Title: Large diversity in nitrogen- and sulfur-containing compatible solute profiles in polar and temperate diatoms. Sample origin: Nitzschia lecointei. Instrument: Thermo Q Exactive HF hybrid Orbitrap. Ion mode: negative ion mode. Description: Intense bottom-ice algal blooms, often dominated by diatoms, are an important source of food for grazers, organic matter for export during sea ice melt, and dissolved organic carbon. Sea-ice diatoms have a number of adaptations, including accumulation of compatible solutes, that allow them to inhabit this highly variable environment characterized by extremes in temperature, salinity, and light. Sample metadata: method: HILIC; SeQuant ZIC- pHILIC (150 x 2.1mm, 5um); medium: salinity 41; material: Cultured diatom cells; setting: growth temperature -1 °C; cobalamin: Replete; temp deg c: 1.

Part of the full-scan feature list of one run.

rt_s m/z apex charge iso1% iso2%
1083 133.059 1.1e5 - - -
1084 133.040 2.1e5 - - -
1084 72.008 1.1e5 - - -
1084 121.051 7.0e5 - - -
1084 66.009 6.6e5 - - -
1084 134.035 6.5e5 - - -
1084 65.997 5.9e5 - - -
1084 95.024 5.8e5 - - -
1084 118.040 5.3e5 - - -
1084 157.051 4.1e5 - - -
1084 69.008 2.5e5 - - -
1084 190.073 2.1e5 - - -
1084 94.004 2.0e5 - - -
1084 150.030 2.0e5 - - -
1084 113.035 1.9e5 - - -
1084 123.019 1.8e5 - - -
1084 172.062 1.7e5 - - -
1084 98.035 1.7e5 - - -
1084 119.024 1.7e5 - - -
1084 100.039 1.7e5 - - -
1084 140.046 1.4e5 - - -
1084 84.008 1.4e5 - - -
1084 165.078 1.3e5 - - -
1084 139.050 1.3e5 - - -
1084 108.039 1.0e5 - - -
1084 160.062 1.0e5 - - -
1084 204.089 9.0e4 - - -
1084 191.019 7.4e4 - - -
1085 61.027 3.0e5 - - -
1085 156.942 2.2e5 - - -
1085 166.062 2.0e5 - - -
1085 60.974 1.6e5 - - -
1085 108.056 1.5e5 - - -
1085 134.071 1.2e5 - - -
1085 128.034 1.2e5 - - -
1085 191.057 1.2e5 - - -
1086 145.097 5.5e5 - - -
1087 213.074 2.0e5 - - -
1087 210.078 9.0e4 - - -
1087 151.050 8.2e4 - - -
1088 118.941 1.2e5 - - -
1089 214.080 2.1e5 - - -
1090 138.019 1.2e5 - - -
1092 87.019 1.5e5 - - -
1092 137.940 1.4e5 - - -
1092 174.974 9.8e4 - - -
1093 61.011 1.6e5 - - -
1094 173.046 2.4e5 - - -
1094 152.046 1.7e5 - - -
1095 72.008 1.7e5 - - -
1095 148.952 9.4e4 - - -
1096 61.009 1.9e5 - - -
1096 171.012 1.3e5 - - -
1099 60.957 3.1e5 - - -
1099 337.907 1.1e5 - - -
1100 128.034 1.3e5 - - -
1100 107.024 6.5e5 - - -
1100 60.869 5.6e5 - - -
1100 110.035 4.8e5 - - -
1100 150.066 4.8e5 - - -
1100 108.019 4.3e5 - - -
1100 121.040 4.3e5 - - -
1100 165.078 1.4e5 - - -
1100 89.023 1.4e5 - - -
1101 175.062 5.2e5 - - -
1101 159.067 4.2e5 - - -
1101 124.051 3.9e5 - - -
1101 93.008 3.4e5 - - -
1101 147.067 3.4e5 - - -
1101 189.078 3.2e5 - - -
1101 172.062 2.6e5 - - -
1101 119.024 2.3e5 - - -
1101 164.046 1.9e5 - - -
1101 201.078 1.8e5 - - -
1101 161.083 1.5e5 - - -
1101 110.043 1.2e5 - - -
1101 158.046 1.2e5 - - -
1101 99.008 1.2e5 - - -
1103 157.051 5.5e5 - - -
1103 187.062 3.7e5 - - -
1103 173.046 2.9e5 - - -
1103 116.024 2.8e5 - - -
1103 144.056 2.8e5 - - -
1103 133.040 2.4e5 - - -
1103 146.072 2.3e5 - - -
1103 110.024 2.1e5 - - -
1103 89.013 2.0e5 - - -
1103 120.019 1.9e5 - - -
1103 94.029 1.7e5 - - -
1103 184.062 1.6e5 - - -
1103 165.040 1.5e5 - - -
1103 185.083 1.5e5 - - -
1103 108.039 1.4e5 - - -
1103 193.073 1.4e5 - - -
1103 140.046 1.4e5 - - -
1103 203.094 1.2e5 - - -
1103 119.061 1.1e5 - - -
1103 196.062 9.3e4 - - -
1106 61.017 6.2e5 - - -
1106 216.089 1.9e5 - - -
1106 123.019 1.5e5 - - -
1106 188.057 1.4e5 - - -
1107 146.035 1.8e5 - - -
1107 87.019 1.7e5 - - -
1107 150.030 1.6e5 - - -
1109 61.027 3.1e5 - - -
1109 190.974 1.1e5 - - -
1110 60.973 1.9e5 - - -
1110 337.906 1.3e5 - - -
1110 280.906 8.2e4 - - -
1111 166.054 1.3e5 - - -
1112 114.055 2.0e5 - - -
1112 61.011 1.8e5 - - -
1112 143.107 1.7e5 - - -
1112 60.974 1.7e5 - - -
1112 249.970 1.5e5 - - -
1113 128.034 1.4e5 - - -
1113 98.955 1.2e5 - - -
1114 157.123 2.6e5 - - -
1114 115.039 1.4e5 - - -
1116 133.984 1.3e5 - - -
1117 60.957 3.2e5 - - -
1117 141.018 7.9e4 - - -
1118 60.869 4.9e5 - - -
1118 115.075 1.4e5 - - -
1118 113.023 1.1e5 - - -
1119 156.077 1.8e5 - - -
1119 73.028 1.1e5 - - -
1120 117.018 1.6e5 - - -
1120 229.062 1.5e5 - - -
1120 311.068 9.9e4 - - -
1121 253.077 2.0e5 - - -
1121 84.008 1.7e5 - - -
1121 112.998 1.4e5 - - -
1121 101.060 1.2e5 - - -
1121 143.107 1.0e5 - - -
1122 171.012 1.5e5 - - -
1122 95.979 9.4e4 - - -
1123 227.448 1.9e5 - - -
1123 89.013 1.5e5 - - -
1123 120.019 1.3e5 - - -
1125 201.078 1.4e5 - - -
1126 195.086 2.8e5 - - -
1127 174.107 4.8e5 - - -
1127 61.027 3.2e5 - - -
1127 150.030 1.3e5 - - -
1127 73.028 1.2e5 - - -
1127 115.075 1.4e5 - - -
1127 141.001 1.3e5 - - -
1128 215.082 8.3e4 - - -
1129 60.967 6.6e5 - - -
1129 115.039 1.6e5 - - -
1129 174.101 1.3e5 - - -
1129 85.028 1.1e5 - - -
1129 88.003 1.1e5 - - -
1129 112.985 9.7e4 - - -
1130 337.907 1.2e5 - - -
1131 213.084 2.8e5 - - -
1131 111.008 1.0e5 - - -
1134 89.013 1.7e5 - - -
1134 133.040 1.6e5 - - -
1134 139.051 1.2e5 - - -
1134 136.939 9.7e4 - - -
1135 60.869 5.8e5 - - -
1135 227.445 2.2e5 - - -
1136 311.068 1.0e5 - - -
1137 66.009 6.1e5 - - -
1137 61.115 6.0e5 - - -
1137 124.051 5.5e5 - - -
1137 65.997 5.5e5 - - -
1137 99.019 4.0e5 - - -
1137 111.019 2.8e5 - - -
1137 113.035 2.5e5 - - -
1137 152.046 2.3e5 - - -
1137 134.071 2.3e5 - - -
1137 60.973 1.9e5 - - -
1137 61.010 1.9e5 - - -
1137 120.019 1.8e5 - - -
1137 216.089 1.7e5 - - -
1137 190.073 1.7e5 - - -
1137 271.075 1.5e5 - - -
1137 123.019 1.5e5 - - -
1137 191.057 1.4e5 - - -
1137 89.023 1.2e5 - - -
1137 183.067 1.0e5 - - -
1137 118.941 7.9e4 - - -
1138 249.970 1.4e5 - - -
1138 72.992 1.2e5 - - -
1139 60.967 6.4e5 - - -
1139 91.021 1.4e5 - - -
1139 94.992 8.9e4 - - -
1142 61.027 3.2e5 - - -
1142 198.078 2.1e5 - - -
1142 96.969 1.4e5 - - -
1142 203.094 1.4e5 - - -
1144 69.008 2.3e5 - - -
1144 138.030 2.0e5 - - -
1144 76.987 1.9e5 - - -
1144 123.019 1.4e5 - - -
1145 100.039 1.7e5 - - -
1145 88.003 1.3e5 - - -
1146 114.935 1.3e5 - - -
1147 140.046 1.2e5 - - -
1147 143.107 1.1e5 - - -
1148 72.008 1.8e5 - - -
1148 136.939 1.4e5 - - -
1148 138.019 1.1e5 - - -
1148 156.056 1.1e5 - - -
1148 123.901 7.8e4 - - -
1150 60.973 1.4e5 - - -
1150 111.008 1.2e5 - - -
1150 280.906 9.8e4 - - -
1152 108.019 4.8e5 - - -
1152 67.029 3.1e5 - - -
1152 201.078 1.8e5 - - -
1152 127.050 1.7e5 - - -
1152 133.059 1.7e5 - - -
1152 84.008 1.6e5 - - -
1152 337.906 1.4e5 - - -
1152 161.082 1.3e5 - - -
1152 112.039 1.1e5 - - -
1153 60.982 2.6e5 - - -
1154 61.010 1.8e5 - - -
1154 166.054 1.4e5 - - -
1155 120.019 1.8e5 - - -
1155 150.030 1.8e5 - - -
1155 204.089 1.2e5 - - -
1156 90.009 6.7e5 - - -
1156 133.051 4.8e5 - - -
1156 93.008 4.1e5 - - -
1156 116.024 3.2e5 - - -
1156 101.060 1.5e5 - - -
1157 183.067 1.2e5 - - -
1157 118.941 1.0e5 - - -
1158 113.023 9.9e4 - - -
1158 112.984 8.0e4 - - -
1159 227.443 2.1e5 - - -
1160 61.004 2.5e5 - - -
1160 94.992 8.0e4 - - -
1161 110.024 1.6e5 - - -
1161 88.003 1.3e5 - - -
1162 60.869 5.7e5 - - -
1162 76.003 1.8e5 - - -
1162 94.004 1.6e5 - - -
1163 120.056 6.8e5 - - -
1163 66.009 6.1e5 - - -
1163 61.115 5.9e5 - - -
1163 150.066 5.3e5 - - -
1163 95.024 5.2e5 - - -
1163 107.024 5.2e5 - - -
1163 123.055 5.0e5 - - -
1163 125.035 4.3e5 - - -
1163 175.062 4.3e5 - - -
1163 162.067 3.9e5 - - -
1163 149.046 3.6e5 - - -
1163 121.040 3.5e5 - - -
1163 147.067 3.0e5 - - -
1163 144.056 2.8e5 - - -
1163 146.072 2.6e5 - - -
1163 173.046 2.4e5 - - -
1163 173.083 2.4e5 - - -
1163 152.046 2.3e5 - - -
1163 133.040 2.2e5 - - -
1163 146.035 2.2e5 - - -
1163 96.056 1.9e5 - - -
1163 94.029 1.8e5 - - -
1163 191.093 1.5e5 - - -
1163 178.062 1.3e5 - - -
1163 151.051 1.3e5 - - -
1163 104.024 1.1e5 - - -
1163 165.040 1.1e5 - - -
1164 61.017 4.0e5 - - -
1164 186.078 3.3e5 - - -
1164 128.034 1.5e5 - - -
1164 134.071 1.4e5 - - -
1165 101.060 9.3e4 - - -
1166 114.935 1.4e5 - - -
1166 108.039 9.8e4 - - -
1167 61.016 4.9e5 - - -
1167 214.080 2.3e5 - - -
1168 61.027 3.5e5 - - -
1168 60.979 2.5e5 - - -
1168 136.939 1.5e5 - - -
1168 99.008 1.1e5 - - -
1168 89.023 9.8e4 - - -
1169 123.019 1.7e5 - - -
1169 272.925 1.5e5 - - -
1170 119.024 2.9e5 - - -
1170 72.992 1.7e5 - - -
1170 216.089 1.6e5 - - -
1170 166.054 1.2e5 - - -
1171 164.046 2.7e5 - - -
1171 210.078 2.1e5 - - -
1171 135.055 1.8e5 - - -
1171 201.078 1.5e5 - - -
1171 110.043 1.4e5 - - -
1171 205.073 1.3e5 - - -
1171 119.060 1.2e5 - - -
1171 253.903 8.7e4 - - -
1172 61.010 1.3e5 - - -
1173 60.957 2.3e5 - - -
1173 172.062 2.2e5 - - -
1173 138.030 2.1e5 - - -
1173 191.057 1.3e5 - - -
1173 112.998 1.2e5 - - -
1173 156.056 1.0e5 - - -
1175 202.073 3.3e5 - - -
1175 98.035 1.3e5 - - -
1176 60.973 1.8e5 - - -
1176 141.001 1.4e5 - - -
1177 199.170 8.0e4 - - -
1178 60.869 6.0e5 - - -
1178 61.004 2.5e5 - - -
1178 99.008 1.1e5 - - -
1179 280.906 1.1e5 - - -
1179 129.091 9.0e4 - - -
1180 118.941 9.5e4 - - -
1181 213.074 1.9e5 - - -
1181 89.023 1.4e5 - - -
1181 237.124 7.4e4 - - -
1184 205.073 1.3e5 - - -
1185 85.028 1.0e5 - - -
1186 154.061 1.0e5 - - -
1186 174.974 8.1e4 - - -
1187 66.009 6.5e5 - - -
1187 95.024 5.9e5 - - -
1187 108.019 5.6e5 - - -
1187 82.040 5.6e5 - - -
1187 65.997 5.5e5 - - -
1187 157.051 4.9e5 - - -
1187 186.078 4.2e5 - - -
1187 67.029 3.0e5 - - -
1187 177.078 2.8e5 - - -
1187 140.046 2.5e5 - - -
1187 69.008 2.2e5 - - -
1187 139.050 2.1e5 - - -
1187 193.073 1.7e5 - - -
1187 128.034 1.6e5 - - -
1187 174.067 1.6e5 - - -
1187 160.062 1.5e5 - - -
1187 183.067 1.4e5 - - -
1187 176.932 1.4e5 - - -
1187 228.089 1.3e5 - - -
1187 178.062 1.2e5 - - -
1187 104.024 1.2e5 - - -
1187 151.051 9.5e4 - - -
1188 214.081 2.8e5 - - -
1188 283.265 2.3e5 - - -
1188 112.039 2.1e5 - - -
1188 92.049 1.9e5 - - -
1188 137.046 1.7e5 - - -
1188 457.265 1.2e5 - - -
1188 111.008 1.1e5 - - -
1188 135.030 1.0e5 - - -
1188 113.023 8.2e4 - - -
1189 166.054 9.8e4 - - -
1190 138.066 3.7e5 - - -
1190 100.039 1.7e5 - - -
1190 191.093 1.5e5 - - -
1190 133.059 1.4e5 - - -
1190 164.082 1.1e5 - - -
1190 158.035 8.7e4 - - -
1190 88.003 1.5e5 - - -
1190 72.992 1.3e5 - - -
1193 143.107 1.4e5 - - -
1194 141.001 1.4e5 - - -
1194 94.992 1.1e5 - - -
1194 102.055 8.9e4 - - -
1196 60.957 4.2e5 - - -
1196 75.993 3.6e5 - - -
1197 227.447 2.5e5 - - -
1197 61.005 2.1e5 - - -
1199 101.023 2.6e5 - - -
1200 159.067 7.0e5 - - -
1200 111.055 6.9e5 - - -
1200 111.019 5.9e5 - - -
1200 125.035 5.7e5 - - -
1200 97.040 5.5e5 - - -
1200 162.067 5.5e5 - - -
1200 146.035 3.9e5 - - -
1200 202.073 3.7e5 - - -
1200 94.004 3.5e5 - - -
1200 216.089 3.2e5 - - -
1200 113.035 3.1e5 - - -
1200 173.046 2.9e5 - - -
1200 138.030 2.7e5 - - -
1200 173.083 2.5e5 - - -
1200 123.019 2.5e5 - - -
1200 150.030 2.4e5 - - -
1200 178.062 2.3e5 - - -
1200 84.008 2.2e5 - - -
1200 120.019 2.2e5 - - -
1200 100.039 2.1e5 - - -
1200 84.019 2.0e5 - - -
1200 72.992 2.0e5 - - -
1200 117.019 1.9e5 - - -
1200 210.078 1.9e5 - - -
1200 179.057 1.7e5 - - -
1200 165.040 1.3e5 - - -
1202 60.973 1.7e5 - - -
